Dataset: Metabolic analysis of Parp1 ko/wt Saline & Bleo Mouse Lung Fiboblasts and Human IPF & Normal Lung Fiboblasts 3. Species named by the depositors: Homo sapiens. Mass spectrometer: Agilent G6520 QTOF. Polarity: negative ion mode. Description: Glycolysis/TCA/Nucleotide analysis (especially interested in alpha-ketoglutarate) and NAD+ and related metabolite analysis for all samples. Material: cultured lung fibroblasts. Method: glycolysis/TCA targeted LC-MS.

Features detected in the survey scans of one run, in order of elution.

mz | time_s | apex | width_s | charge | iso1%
351.219 | 1701 | 6.4e2 | 11 | - | -
297.244 | 1701 | 6.2e2 | 7 | - | -
171.102 | 1702 | 7.2e2 | 8 | - | -
151.052 | 1702 | 6.5e2 | 6 | - | -
357.931 | 1702 | 5.1e2 | 30 | - | -
347.009 | 1702 | 4.8e2 | 20 | - | -
265.147 | 1703 | 9.5e2 | 23 | - | -
116.073 | 1703 | 6.0e2 | 38 | - | -
155.949 | 1703 | 5.0e2 | 17 | - | -
345.088 | 1703 | 4.7e2 | 18 | - | -
195.032 | 1704 | 6.7e2 | 7 | - | -
269.244 | 1704 | 6.3e2 | 26 | - | -
423.091 | 1704 | 4.8e2 | 10 | - | -
435.083 | 1705 | 8.0e2 | 35 | - | -
177.038 | 1705 | 7.7e2 | 13 | - | -
276.933 | 1705 | 6.5e2 | 20 | - | -
312.167 | 1705 | 5.5e2 | 7 | - | -
177.042 | 1706 | 6.9e2 | 21 | - | -
325.183 | 1708 | 1.1e3 | 51 | - | -
897.011 | 1708 | 6.0e2 | 13 | - | -
311.909 | 1708 | 5.8e2 | 23 | - | -
236.177 | 1708 | 4.8e2 | 13 | - | -
150.936 | 1708 | 4.6e2 | 9 | - | -
248.045 | 1710 | 9.9e2 | 16 | - | -
287.912 | 1710 | 7.3e2 | 21 | - | -
325.018 | 1710 | 7.1e2 | 10 | - | -
130.087 | 1710 | 6.9e2 | 45 | - | -
312.172 | 1710 | 6.1e2 | 15 | - | -
982.297 | 1710 | 6.1e2 | 8 | - | -
156.943 | 1710 | 4.7e2 | 20 | - | -
255.823 | 1711 | 6.7e2 | 9 | - | -
292.892 | 1711 | 6.5e2 | 10 | - | -
186.971 | 1711 | 4.8e2 | 22 | - | -
299.003 | 1712 | 8.2e2 | 44 | - | -
209.069 | 1712 | 7.2e2 | 13 | - | -
274.049 | 1712 | 6.3e2 | 19 | - | -
380.985 | 1712 | 5.3e2 | 16 | - | -
329.918 | 1712 | 5.1e2 | 11 | - | -
262.062 | 1712 | 4.8e2 | 10 | - | -
330.972 | 1712 | 4.7e2 | 15 | - | -
